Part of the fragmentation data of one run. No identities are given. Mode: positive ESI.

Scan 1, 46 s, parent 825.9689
228.9068 118
236.9503 77
245.8941 80
247.9330 98
266.8944 100
581.9239 94
583.9251 104
626.5868 85
693.9666 86
825.9728 1000

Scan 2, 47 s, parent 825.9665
292.7825 99
331.9490 139
367.9035 114
368.9813 106
573.7402 96
581.9469 131
693.7277 104
693.9504 110
789.9769 94
825.9612 1000

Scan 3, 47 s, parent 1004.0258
379.0390 121
461.4645 71
547.6461 61
659.9953 63
790.0096 67
943.9017 213
944.0054 1000
945.0005 161
945.9961 125
988.0386 92

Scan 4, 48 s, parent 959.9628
356.8700 72
438.7875 70
440.7658 64
626.6220 75
740.5338 75
825.9911 56
826.0338 77
901.9978 112
957.9644 89
959.9727 1000

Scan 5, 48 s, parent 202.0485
91.0771 30
155.9820 122
167.1029 100
202.0470 1000

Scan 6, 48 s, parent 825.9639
245.8948 88
264.8834 117
337.9011 105
447.9280 69
469.9158 94
583.9406 107
693.9597 129
695.9218 64
797.0634 65
825.9730 1000

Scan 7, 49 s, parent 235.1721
144.8855 108
179.1044 92
207.0144 75
235.1687 1000

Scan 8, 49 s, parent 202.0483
88.0339 115
115.9833 91
174.9918 106
177.9788 147
202.0479 1000

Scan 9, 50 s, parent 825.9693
234.9509 78
250.9056 62
264.8845 82
360.9077 67
545.9625 62
581.9188 76
693.9712 113
695.9457 63
821.9708 65
825.9722 1000

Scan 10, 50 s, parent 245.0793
113.0479 144
158.1068 153
158.9287 136
163.0251 158
165.0607 142
203.0318 1000
204.0339 144
245.0791 172

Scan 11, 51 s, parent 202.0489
87.0341 107
202.0468 1000

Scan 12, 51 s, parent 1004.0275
206.0803 60
288.9239 49
393.2892 35
489.4976 53
779.0995 37
789.9895 60
925.0615 34
943.9885 1000
945.0019 166
945.0613 40

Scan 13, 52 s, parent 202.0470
84.9592 104
124.1125 82
140.0668 27
178.9918 77
180.0227 62
202.0475 1000

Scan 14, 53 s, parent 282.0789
122.0823 175
163.1462 128
165.1329 109
182.0606 117
222.0510 111
222.2318 93
225.0205 169
238.0839 115
266.2535 93
282.0782 1000

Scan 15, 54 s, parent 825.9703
193.9484 56
226.9223 69
245.8938 92
247.8827 60
263.9010 62
337.9024 85
339.9054 68
469.8378 55
581.9380 89
825.9683 1000

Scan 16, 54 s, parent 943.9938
325.1779 21
328.8966 44
498.8702 33
611.1396 13
772.0034 44
832.0550 41
901.9770 30
940.9705 110
943.9823 1000

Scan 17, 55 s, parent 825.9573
169.9615 523
229.9021 394
263.9004 594
272.9346 478
337.9034 613
433.9399 652
449.9091 400
469.9239 548
581.9382 1000
639.6559 420

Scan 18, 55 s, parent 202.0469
93.0706 75
114.0326 59
162.0042 132
162.9953 137
163.0225 107
177.9750 59
178.9798 70
182.0382 100
202.0492 1000

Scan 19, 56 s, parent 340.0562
187.0831 61
197.0434 321
226.0174 156
239.0302 40
252.1782 122
299.1636 135
338.1224 116
340.0553 1000

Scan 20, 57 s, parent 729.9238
181.9083 218
228.9296 120
245.8989 117
263.8538 155
351.8867 189
450.7703 177
487.8770 142
711.5327 164
715.7258 120
729.9140 1000

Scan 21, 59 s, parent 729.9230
217.8875 156
261.9021 135
263.8643 147
288.9102 144
301.8731 252
375.8988 126
445.9132 138
485.8887 180
537.9363 135
729.9217 1000

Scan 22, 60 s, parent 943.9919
196.8695 135
302.8212 58
480.5070 91
546.9644 51
547.1509 57
559.0209 93
566.9292 52
754.9890 66
902.0295 64
943.9929 1000

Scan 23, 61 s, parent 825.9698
229.9256 61
252.9257 91
263.8973 70
268.8831 53
379.8821 57
470.9018 51
581.8936 53
581.9363 63
693.9437 165
825.9705 1000

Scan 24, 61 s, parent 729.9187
169.0781 165
221.8897 214
226.8913 276
263.8888 268
266.8775 235
279.8716 288
281.8785 189
359.8922 276
414.8437 276
729.9281 1000

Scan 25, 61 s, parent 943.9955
276.8877 60
309.1258 32
402.9647 41
538.9464 47
624.8732 72
769.9949 56
789.9750 49
903.0095 41
930.9971 36
943.9880 1000

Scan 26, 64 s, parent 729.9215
261.8435 191
279.8593 209
414.8107 189
447.9064 209
485.8872 123
486.8719 146
626.7852 160
711.7183 157
727.9508 151
729.9264 1000

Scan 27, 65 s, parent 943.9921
316.9025 71
432.9500 34
565.9454 29
880.7523 45
881.9354 39
943.9884 1000

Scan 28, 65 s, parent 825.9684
244.8806 58
245.8995 98
337.9081 103
451.9029 55
469.9170 105
581.9443 67
693.9480 65
804.0701 54
822.0052 64
825.9658 1000

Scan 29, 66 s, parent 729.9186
261.8416 653
263.8673 947
265.8600 560
279.8715 760
281.8371 547
306.9771 840
345.9446 667
375.8882 1000
445.9425 680
727.9285 667

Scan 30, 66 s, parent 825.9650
245.8821 46
266.8872 50
315.9029 68
421.9163 53
449.9124 52
469.9218 68
520.7677 46
533.9305 57
581.9310 93
825.9689 1000

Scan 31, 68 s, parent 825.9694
238.9574 64
245.8891 99
247.9066 54
249.9557 42
263.9067 115
357.9061 76
359.9001 40
469.9292 79
581.9099 62
825.9707 1000

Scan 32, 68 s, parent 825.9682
245.8880 82
248.9140 48
317.9187 55
337.9007 67
359.9074 62
579.9403 50
581.9235 166
693.9489 106
695.9549 97
825.9711 1000

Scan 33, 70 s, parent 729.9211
229.9240 245
245.8992 388
261.8481 223
279.8666 281
281.8832 299
373.8626 228
431.9526 237
469.9185 196
571.9072 223
729.9214 1000

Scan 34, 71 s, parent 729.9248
175.0319 73
241.8966 87
353.8568 118
364.9074 99
373.9551 116
459.2351 76
485.9046 87
487.8654 61
613.2498 76
729.9162 1000

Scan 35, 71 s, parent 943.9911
385.9359 60
452.2151 35
473.1780 30
504.8632 31
677.9747 41
770.9716 42
777.0199 36
829.7955 39
940.9893 41
943.9874 1000

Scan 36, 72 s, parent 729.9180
247.8872 167
263.8669 243
280.8805 163
281.8796 159
355.8689 155
380.8983 176
580.9336 159
597.9111 360
667.8307 155
729.9199 1000

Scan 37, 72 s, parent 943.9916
190.9480 45
505.1359 52
509.1089 31
727.1979 45
790.0059 20
863.9932 60
901.9343 30
902.0105 50
903.0359 33
943.9934 1000

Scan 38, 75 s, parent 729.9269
261.8634 250
266.8810 199
279.8685 360
374.8969 168
485.8890 178
597.9099 178
598.9116 164
615.8390 178
693.9618 168
729.9197 1000

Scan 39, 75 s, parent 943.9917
135.0065 52
434.9541 79
442.9759 29
641.4924 25
658.9573 34
663.0145 33
700.6649 17
902.0029 37
943.9976 1000

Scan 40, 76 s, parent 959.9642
252.9435 72
272.9151 63
481.7284 78
574.8494 91
713.9366 82
729.0292 99
940.0137 64
957.9852 329
958.0438 100
959.9611 1000

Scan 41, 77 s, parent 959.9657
108.0897 104
183.9625 75
321.9387 76
361.0000 81
672.7715 76
714.9380 93
826.0054 97
901.9895 110
957.9695 156
959.9686 1000

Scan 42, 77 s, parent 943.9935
461.9993 47
565.9618 29
621.1700 26
657.9934 92
658.9746 30
664.8842 43
677.9839 34
711.3569 31
789.9637 33
943.9864 1000

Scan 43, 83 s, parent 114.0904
86.0617 169
114.0888 1000

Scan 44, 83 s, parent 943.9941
168.9829 25
451.9648 37
515.8355 44
644.9966 50
647.9673 39
658.0043 35
687.8671 53
722.9319 32
926.0619 23
943.9914 1000

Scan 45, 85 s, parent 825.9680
175.9868 76
243.8910 73
245.8894 77
266.8911 123
320.9499 76
449.9247 109
470.8960 72
581.9470 88
693.9462 92
825.9739 1000

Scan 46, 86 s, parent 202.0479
84.9347 108
171.9935 119
181.9878 24
202.0484 1000

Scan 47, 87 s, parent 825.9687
208.0250 40
245.8910 54
268.8773 44
274.9190 52
337.9014 103
552.4446 42
581.9298 65
583.9397 58
693.9456 49
825.9644 1000

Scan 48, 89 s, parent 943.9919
362.9154 37
395.4875 42
481.4647 31
543.7733 29
543.9010 34
546.9408 31
566.9354 36
635.0602 41
636.1151 30
943.9895 1000

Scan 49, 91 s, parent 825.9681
228.9110 68
247.8725 69
248.9189 74
265.8988 59
282.9983 61
313.2051 61
337.8879 72
337.9413 66
693.9443 150
825.9642 1000

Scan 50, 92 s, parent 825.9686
245.8880 52
252.9306 66
337.9193 48
355.9054 81
471.9274 64
566.9576 66
581.9550 60
583.9254 64
693.9377 46
825.9684 1000

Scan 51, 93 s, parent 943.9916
345.2195 25
435.9567 27
526.9025 47
657.9662 40
789.1118 58
847.3002 41
883.9095 35
887.0123 48
941.4571 72
943.9933 1000

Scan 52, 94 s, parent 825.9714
212.9126 61
235.9788 55
250.8882 47
252.9393 49
256.9603 50
300.9794 69
337.9051 84
467.9333 51
693.9484 168
825.9709 1000

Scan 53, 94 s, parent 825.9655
245.8942 61
247.9003 43
360.8524 42
375.9207 60
452.9447 41
561.9000 49
581.9352 145
693.9506 106
713.9404 51
825.9622 1000

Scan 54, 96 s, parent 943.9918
170.9744 51
272.8811 34
328.9787 34
424.4626 54
545.9594 36
658.5677 39
739.0961 46
789.9758 61
851.2899 36
943.9935 1000

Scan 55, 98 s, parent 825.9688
243.9037 53
245.8933 82
254.9207 83
331.9444 48
335.9087 57
469.9189 91
541.9192 56
693.9520 55
694.9354 66
825.9713 1000

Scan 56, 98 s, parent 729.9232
245.8918 218
261.8585 191
261.8837 259
268.9142 218
279.8854 264
281.8703 259
283.8842 227
353.8679 227
453.1694 241
729.9124 1000

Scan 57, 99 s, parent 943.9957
227.9308 55
285.0613 67
325.8357 55
352.8841 91
453.9206 56
657.9820 42
712.7462 52
859.1270 46
925.9887 39
943.9902 1000

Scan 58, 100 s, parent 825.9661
275.9011 52
347.9522 52
375.9277 50
404.9554 59
447.9120 76
579.9249 60
581.9481 50
693.9416 55
734.6680 64
825.9638 1000

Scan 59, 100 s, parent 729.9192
243.8926 199
261.8585 199
371.8991 167
373.8781 184
378.8559 174
411.7227 206
427.9210 177
467.8818 181
618.2475 181
729.9196 1000

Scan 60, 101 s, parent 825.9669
247.8829 54
249.0037 58
252.9366 59
408.8010 51
450.8658 49
470.9398 49
693.9488 80
694.9431 58
822.0202 63
825.9666 1000

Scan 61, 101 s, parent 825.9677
245.8897 118
263.8947 69
339.9027 104
358.8981 60
445.9199 71
469.9133 54
469.9534 59
579.9391 76
581.9604 68
825.9687 1000

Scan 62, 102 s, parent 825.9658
245.8922 44
247.8935 63
261.9082 64
319.9509 42
337.8871 46
467.9333 48
469.9156 41
581.9283 63
695.9431 41
825.9654 1000

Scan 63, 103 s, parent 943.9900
411.9457 77
451.9511 68
452.9593 51
480.4874 51
565.9487 47
658.9731 48
789.8962 53
885.9991 58
902.0527 53
943.9868 1000

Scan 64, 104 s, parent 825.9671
148.9373 69
226.9145 53
245.8873 128
247.8862 61
263.8996 61
266.8796 48
337.9034 81
339.8971 49
581.9385 62
825.9670 1000

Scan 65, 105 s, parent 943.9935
223.1774 77
229.9189 76
329.9888 91
565.9639 79
642.9254 55
790.9724 58
811.0010 43
902.0007 59
929.5324 48
943.9925 1000

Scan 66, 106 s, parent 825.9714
229.9211 59
247.8851 54
335.9067 109
337.8927 119
413.9502 62
449.8996 62
469.9174 104
581.9307 134
693.9479 93
825.9695 1000

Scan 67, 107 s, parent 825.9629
243.8972 92
263.8540 62
337.8915 114
337.9561 71
359.9098 79
433.9295 103
581.9357 75
582.9398 152
693.9352 121
825.9682 1000

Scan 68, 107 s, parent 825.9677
245.8932 83
247.8969 61
247.9328 59
263.9021 43
339.9417 41
355.9048 77
357.9044 47
449.9175 52
695.9395 61
825.9689 1000

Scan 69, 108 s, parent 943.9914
150.9709 99
168.9800 111
282.8891 69
323.1398 67
368.4458 126
492.8225 64
789.9678 89
790.0034 77
902.0269 94
944.0005 1000

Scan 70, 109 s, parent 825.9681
254.9228 83
263.9135 107
329.9731 41
348.9556 43
447.9301 85
581.9319 137
693.9392 75
695.9274 41
822.0300 41
825.9644 1000

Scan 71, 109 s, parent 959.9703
339.9387 193
424.9792 119
455.9625 119
503.9726 129
545.9409 124
662.7785 127
941.1255 145
958.0029 515
958.0703 140
959.9692 1000

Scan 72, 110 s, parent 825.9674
337.8950 134
424.9092 72
431.9171 63
447.8741 69
561.9469 64
581.9520 150
584.9629 63
673.9584 65
693.9884 70
825.9690 1000

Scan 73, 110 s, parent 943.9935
379.8867 81
411.9351 97
454.9213 48
566.9503 64
675.9368 53
789.9829 55
794.9688 121
902.0103 68
944.0020 1000

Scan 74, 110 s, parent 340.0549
183.1427 247
281.1327 94
313.1961 323
322.9696 230
340.0533 1000

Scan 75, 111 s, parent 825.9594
245.8895 80
246.9152 50
337.8969 44
339.9033 56
360.9067 72
469.9111 59
470.8861 54
564.9203 45
694.8206 47
825.9683 1000

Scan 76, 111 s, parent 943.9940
424.9838 77
432.9050 76
480.4937 42
545.9804 71
599.0132 51
677.9578 40
705.6644 51
754.9175 37
903.0344 66
943.9974 1000

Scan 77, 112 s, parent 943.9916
344.1044 65
454.9191 31
474.7564 48
545.9492 26
661.9915 35
769.9583 32
797.4434 42
820.7341 26
901.9680 52
943.9891 1000

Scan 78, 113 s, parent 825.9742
228.9057 73
245.8860 69
263.9050 69
274.9357 73
469.9099 57
581.9043 74
581.9382 95
711.8932 46
822.9993 63
825.9627 1000

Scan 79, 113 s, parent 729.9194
246.9057 232
261.8654 403
279.8776 249
297.9399 191
303.9506 203
374.8572 228
385.0874 199
404.8170 170
486.8956 149
729.9142 1000

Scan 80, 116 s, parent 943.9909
350.9654 32
480.4666 49
565.8113 48
621.9035 63
747.0573 37
882.9858 34
907.0199 34
938.3773 53
941.9650 83
943.9888 1000

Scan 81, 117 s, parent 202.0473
111.1165 93
142.0550 93
158.9726 102
202.0500 1000

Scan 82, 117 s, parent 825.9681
246.8773 92
263.8970 135
337.9043 96
469.9153 110
543.9536 100
581.9274 149
582.9091 114
583.9258 88
693.9692 128
825.9620 1000

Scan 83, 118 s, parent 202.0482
145.0025 149
160.9652 155
202.0489 1000

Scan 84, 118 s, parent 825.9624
244.8813 89
245.8836 119
247.9110 76
249.9342 65
357.9026 94
470.8897 69
559.9260 66
581.9153 91
657.9713 70
825.9664 1000

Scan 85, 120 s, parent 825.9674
245.8899 205
265.8996 103
315.8925 110
451.9588 95
573.2208 87
581.9500 99
583.9402 87
695.9429 95
823.0150 90
825.9664 1000

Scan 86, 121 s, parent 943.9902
119.0231 60
341.8973 57
368.4394 84
452.4973 44
498.4901 90
565.9457 58
716.5003 29
828.0341 35
937.4961 32
943.9877 1000

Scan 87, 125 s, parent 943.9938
251.1029 71
308.7794 67
315.1918 60
360.0104 65
413.9192 69
480.4827 65
484.9904 69
677.9716 72
789.9982 154
943.9924 1000

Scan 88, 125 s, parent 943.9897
368.3722 64
397.8804 44
433.9270 66
624.4651 43
690.0059 64
789.9758 103
792.2811 41
843.9216 57
843.9773 87
943.9926 1000

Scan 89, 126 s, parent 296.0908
168.0772 83
235.0971 49
236.0694 224
238.0690 60
255.2453 49
257.2570 47
264.0518 41
268.0648 91
275.2525 43
296.0899 1000

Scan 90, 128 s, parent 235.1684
176.9915 186
212.9616 219
224.0480 132
231.1005 177
235.1697 1000

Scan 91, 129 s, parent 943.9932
152.0680 73
377.8766 62
397.9079 50
598.0733 95
644.6624 62
693.0329 68
789.9918 49
882.0399 66
901.9955 59
943.9878 1000

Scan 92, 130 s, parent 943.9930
327.2364 58
357.8733 57
388.9064 76
395.4728 83
491.0562 52
677.9878 73
678.9769 50
683.9821 54
901.9877 67
943.9921 1000

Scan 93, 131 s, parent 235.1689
135.1609 132
177.0931 126
207.0520 105
217.1041 168
235.1678 1000

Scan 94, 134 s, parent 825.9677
245.8915 121
295.9200 48
337.8986 54
344.9399 54
360.9237 48
566.9797 49
581.9266 152
625.6509 51
693.9526 59
825.9660 1000

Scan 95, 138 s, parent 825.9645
229.9216 49
244.8916 38
249.1471 36
263.9015 108
335.9126 36
561.9312 52
581.9271 55
693.9478 42
694.9398 36
825.9628 1000

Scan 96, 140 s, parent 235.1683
179.1038 269
212.9581 121
225.9966 151
229.9956 167
235.1694 1000

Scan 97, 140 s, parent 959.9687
342.9165 108
357.9423 197
424.4053 114
454.9566 152
566.9791 119
648.2555 112
653.8684 159
953.8408 117
957.9854 428
959.9672 1000

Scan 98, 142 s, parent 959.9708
252.9412 194
272.9372 182
336.1240 223
467.9167 190
564.9523 174
565.9847 215
639.9391 190
677.9490 256
957.9944 517
959.9713 1000

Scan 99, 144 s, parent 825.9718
243.9411 118
271.0299 117
301.0893 101
424.7813 91
444.9030 117
468.9503 118
469.9248 144
470.9267 150
563.9653 95
825.9687 1000

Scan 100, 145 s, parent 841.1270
279.0895 118
293.0126 466
294.0118 48
301.0728 1000
302.0738 167
571.0913 124
572.1031 39

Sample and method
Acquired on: maXis
Preparation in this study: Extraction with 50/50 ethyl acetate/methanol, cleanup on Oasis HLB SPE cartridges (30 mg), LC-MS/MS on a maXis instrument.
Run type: pooled QC
Data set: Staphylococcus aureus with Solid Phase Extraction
